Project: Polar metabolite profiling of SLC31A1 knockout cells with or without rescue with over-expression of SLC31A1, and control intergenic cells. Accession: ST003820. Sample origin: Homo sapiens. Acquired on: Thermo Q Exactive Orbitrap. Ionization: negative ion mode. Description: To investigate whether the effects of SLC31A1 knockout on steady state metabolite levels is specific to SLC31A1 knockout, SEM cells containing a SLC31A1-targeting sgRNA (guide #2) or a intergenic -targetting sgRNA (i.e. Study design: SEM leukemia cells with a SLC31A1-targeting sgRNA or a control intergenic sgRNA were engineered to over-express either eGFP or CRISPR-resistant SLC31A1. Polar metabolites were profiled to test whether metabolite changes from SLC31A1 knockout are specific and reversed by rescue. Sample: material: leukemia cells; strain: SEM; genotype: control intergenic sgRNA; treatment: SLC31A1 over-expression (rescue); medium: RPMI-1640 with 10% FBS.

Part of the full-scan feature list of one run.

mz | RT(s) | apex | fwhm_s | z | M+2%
471.070 | 124 | 8.2e5 | 9 | 1 | -
318.968 | 124 | 6.9e5 | 8 | - | -
316.040 | 124 | 5.2e5 | 7 | - | -
106.041 | 124 | 3.9e6 | 6 | - | -
107.036 | 124 | 2.9e6 | 6 | - | -
344.027 | 124 | 2.9e6 | 6 | 1 | 8
448.308 | 124 | 2.1e6 | 10 | 1 | -
249.047 | 124 | 1.3e6 | 8 | - | -
109.041 | 124 | 1.0e6 | 19 | - | -
232.044 | 124 | 9.3e5 | 8 | - | -
278.007 | 124 | 8.9e5 | 7 | - | -
137.036 | 124 | 8.2e5 | 34 | - | -
463.228 | 124 | 7.7e5 | 9 | - | -
346.051 | 124 | 7.4e5 | 14 | - | -
191.104 | 124 | 6.5e5 | 8 | - | -
283.192 | 124 | 6.2e5 | 11 | - | -
240.161 | 124 | 5.4e5 | 8 | - | -
288.045 | 124 | 5.4e5 | 9 | - | -
250.055 | 124 | 5.1e5 | 7 | - | -
232.014 | 124 | 5.1e5 | 8 | - | -
302.061 | 124 | 5.0e5 | 12 | - | -
362.958 | 124 | 4.4e5 | 10 | - | -
198.990 | 124 | 4.4e5 | 24 | - | -
110.991 | 124 | 4.0e5 | 11 | - | -
320.071 | 124 | 3.9e5 | 6 | - | -
461.212 | 124 | 3.9e5 | 8 | - | -
239.140 | 124 | 3.6e5 | 19 | - | -
472.980 | 124 | 3.5e5 | 8 | - | -
282.135 | 124 | 3.4e5 | 8 | - | -
321.997 | 124 | 3.1e5 | 8 | - | -
225.008 | 126 | 1.5e6 | 9 | - | -
307.113 | 126 | 8.2e5 | 7 | - | -
337.133 | 126 | 8.0e5 | 8 | - | -
214.018 | 126 | 7.8e5 | 8 | - | -
465.019 | 126 | 7.8e5 | 5 | - | -
592.072 | 126 | 7.4e5 | 4 | 1 | -
101.072 | 126 | 7.0e5 | 6 | - | -
188.104 | 126 | 6.8e5 | 13 | - | -
141.092 | 126 | 6.7e5 | 10 | - | -
517.990 | 126 | 6.6e5 | 16 | 1 | 37
449.049 | 126 | 5.6e5 | 14 | - | -
163.113 | 126 | 5.5e5 | 17 | - | -
489.026 | 126 | 5.0e5 | 7 | - | -
692.034 | 126 | 4.9e5 | 6 | - | -
168.984 | 126 | 4.8e5 | 18 | - | -
184.035 | 126 | 4.5e5 | 8 | - | -
547.261 | 126 | 3.4e5 | 13 | - | -
332.035 | 126 | 3.4e5 | 10 | - | -
429.186 | 126 | 3.3e5 | 8 | - | -
393.982 | 127 | 3.1e6 | 7 | 1 | -
413.065 | 127 | 2.0e6 | 6 | 1 | 8
431.202 | 127 | 1.2e6 | 8 | 1 | -
366.064 | 127 | 8.9e5 | 6 | - | -
263.991 | 127 | 7.3e5 | 6 | - | -
537.066 | 127 | 5.6e5 | 3 | - | -
349.991 | 127 | 5.0e5 | 8 | - | -
581.092 | 127 | 4.6e5 | 5 | - | -
514.286 | 127 | 3.8e5 | 6 | 1 | -
535.261 | 127 | 3.2e5 | 8 | - | -
197.996 | 127 | 3.4e6 | 6 | - | -
171.103 | 127 | 1.8e6 | 10 | - | -
182.038 | 127 | 1.6e6 | 10 | - | -
190.051 | 127 | 1.3e6 | 6 | - | -
260.050 | 127 | 1.2e6 | 5 | - | -
438.992 | 127 | 1.2e6 | 10 | 1 | -
217.998 | 127 | 1.1e6 | 8 | - | -
199.994 | 127 | 1.1e6 | 8 | - | -
231.110 | 127 | 8.6e5 | 6 | - | -
322.073 | 127 | 6.9e5 | 6 | - | -
213.023 | 127 | 6.4e5 | 6 | - | -
289.932 | 127 | 6.0e5 | 5 | - | -
154.007 | 127 | 5.8e5 | 8 | - | -
254.698 | 127 | 5.0e5 | 5 | - | -
147.085 | 127 | 4.9e5 | 8 | - | -
271.979 | 127 | 4.7e5 | 6 | - | -
233.039 | 127 | 4.3e5 | 7 | - | -
272.137 | 127 | 4.1e5 | 10 | - | -
352.007 | 127 | 4.0e5 | 8 | - | -
515.235 | 127 | 4.0e5 | 8 | - | -
285.127 | 127 | 3.4e5 | 5 | - | -
242.023 | 127 | 3.1e5 | 5 | - | -
611.085 | 129 | 1.3e6 | 5 | 1 | -
347.169 | 129 | 1.2e6 | 7 | 1 | -
419.202 | 129 | 9.8e5 | 6 | 1 | -
561.970 | 129 | 9.8e5 | 8 | 1 | -
228.161 | 129 | 8.3e5 | 6 | - | -
304.040 | 129 | 7.7e5 | 6 | - | -
617.258 | 129 | 6.7e5 | 4 | 1 | -
547.025 | 129 | 5.0e5 | 6 | - | -
283.116 | 129 | 3.6e5 | 7 | - | -
605.258 | 129 | 3.5e5 | 4 | - | -
489.200 | 129 | 2.9e6 | 5 | 1 | -
315.143 | 129 | 2.8e6 | 6 | 1 | -
501.200 | 129 | 2.4e6 | 5 | 1 | -
237.125 | 129 | 1.9e6 | 16 | 1 | -
487.127 | 129 | 1.6e6 | 5 | 1 | -
526.167 | 129 | 1.3e6 | 5 | 1 | -
536.046 | 129 | 1.3e6 | 5 | 1 | -
559.159 | 129 | 1.2e6 | 6 | 1 | -
466.086 | 129 | 1.2e6 | 5 | 1 | -
387.176 | 129 | 1.2e6 | 8 | - | -
246.034 | 129 | 9.6e5 | 13 | - | -
492.019 | 129 | 9.1e5 | 5 | 1 | -
199.084 | 129 | 7.8e5 | 11 | - | -
295.898 | 129 | 7.6e5 | 10 | - | -
241.145 | 129 | 6.9e5 | 5 | - | -
334.051 | 129 | 6.5e5 | 16 | - | -
157.087 | 129 | 6.4e5 | 5 | - | -
183.103 | 129 | 5.8e5 | 5 | - | -
503.235 | 129 | 5.2e5 | 7 | - | -
127.077 | 129 | 5.1e5 | 6 | - | -
271.116 | 129 | 4.6e5 | 10 | - | -
471.208 | 129 | 4.5e5 | 8 | - | -
435.034 | 129 | 4.2e5 | 13 | - | -
477.065 | 129 | 4.0e5 | 5 | - | -
681.044 | 129 | 3.7e5 | 5 | 1 | -
399.176 | 129 | 3.7e5 | 10 | - | -
187.084 | 129 | 3.5e5 | 6 | - | -
531.087 | 129 | 3.4e5 | 4 | - | -
417.167 | 129 | 3.2e5 | 5 | - | -
381.092 | 129 | 3.2e5 | 5 | - | -
417.186 | 129 | 3.1e5 | 8 | - | -
443.039 | 130 | 8.2e5 | 5 | 1 | -
529.998 | 130 | 7.1e5 | 8 | 1 | -
647.990 | 130 | 6.0e5 | 7 | - | -
643.192 | 130 | 3.9e5 | 6 | 1 | -
303.143 | 130 | 3.8e5 | 6 | - | -
571.159 | 131 | 1.5e6 | 6 | 1 | -
337.992 | 131 | 1.0e6 | 12 | 1 | -
573.232 | 131 | 9.9e5 | 8 | 1 | -
355.149 | 131 | 5.6e5 | 6 | - | -
548.011 | 131 | 5.4e5 | 6 | 1 | -
561.232 | 131 | 4.4e5 | 5 | 1 | -
459.208 | 131 | 3.9e5 | 7 | - | -
525.087 | 131 | 3.8e5 | 10 | - | -
232.019 | 131 | 3.8e5 | 8 | - | -
487.184 | 131 | 3.7e5 | 10 | - | -
123.010 | 131 | 3.7e5 | 8 | - | -
149.061 | 131 | 3.6e5 | 22 | - | -
577.028 | 132 | 7.2e5 | 16 | 1 | 16
107.036 | 132 | 2.5e6 | 6 | - | -
646.987 | 132 | 2.3e6 | 8 | - | -
548.996 | 132 | 1.8e6 | 14 | 1 | 19
132.057 | 132 | 1.5e6 | 5 | - | -
298.157 | 132 | 1.1e6 | 3 | - | -
575.996 | 132 | 1.1e6 | 6 | - | -
347.035 | 132 | 8.5e5 | 3 | - | -
121.052 | 132 | 8.2e5 | 5 | - | -
122.036 | 132 | 7.8e5 | 5 | - | -
131.036 | 132 | 7.6e5 | 5 | - | -
171.068 | 132 | 7.3e5 | 5 | - | -
148.052 | 132 | 6.6e5 | 5 | - | -
138.986 | 132 | 5.7e5 | 5 | - | -
364.991 | 132 | 4.3e5 | 9 | - | -
229.987 | 132 | 4.0e5 | 6 | - | -
648.984 | 132 | 3.5e5 | 6 | - | -
522.924 | 132 | 3.5e5 | 4 | - | -
416.948 | 132 | 3.2e5 | 5 | - | -
577.993 | 132 | 3.1e5 | 6 | - | -
399.051 | 133 | 4.0e5 | 6 | - | -
194.906 | 134 | 1.5e6 | 11 | - | -
116.929 | 134 | 1.0e6 | 29 | - | -
187.007 | 134 | 7.4e5 | 13 | - | -
178.984 | 134 | 6.0e5 | 6 | - | -
134.036 | 134 | 4.6e5 | 6 | - | -
153.030 | 135 | 4.5e5 | 14 | - | -
123.011 | 135 | 4.0e5 | 5 | - | -
169.098 | 135 | 3.5e5 | 61 | - | -
135.057 | 137 | 2.3e6 | 32 | - | -
377.013 | 137 | 1.3e6 | 12 | 1 | -
275.014 | 137 | 8.4e5 | 31 | 1 | -
207.012 | 137 | 6.2e5 | 18 | - | -
154.022 | 137 | 5.1e5 | 14 | - | -
105.936 | 137 | 3.7e5 | 21 | - | -
125.900 | 137 | 3.4e5 | 13 | - | -
105.961 | 137 | 3.1e5 | 10 | - | -
398.995 | 138 | 4.0e5 | 11 | - | -
182.046 | 139 | 1.2e6 | 21 | - | -
445.173 | 139 | 4.1e5 | 10 | 1 | -
396.948 | 139 | 3.7e5 | 12 | - | -
158.986 | 140 | 7.8e5 | 16 | - | -
232.925 | 140 | 7.6e5 | 4 | - | -
245.039 | 140 | 4.9e5 | 10 | - | -
156.013 | 140 | 4.7e5 | 24 | - | -
197.012 | 142 | 2.4e6 | 16 | - | -
179.001 | 142 | 7.6e5 | 6 | - | -
93.035 | 142 | 6.2e5 | 16 | - | -
151.051 | 142 | 5.4e5 | 29 | - | -
125.988 | 143 | 3.6e6 | 16 | - | -
148.988 | 143 | 6.1e5 | 21 | - | -
141.983 | 143 | 4.9e5 | 16 | - | -
111.020 | 143 | 3.1e5 | 19 | - | -
123.011 | 145 | 7.5e5 | 10 | - | -
362.994 | 145 | 7.4e5 | 26 | 1 | -
312.996 | 145 | 4.1e5 | 16 | - | -
219.023 | 145 | 3.9e5 | 18 | - | -
178.984 | 147 | 1.2e6 | 13 | - | -
127.985 | 147 | 1.2e6 | 16 | - | -
168.013 | 147 | 4.5e5 | 22 | - | -
115.051 | 148 | 1.4e6 | 16 | - | -
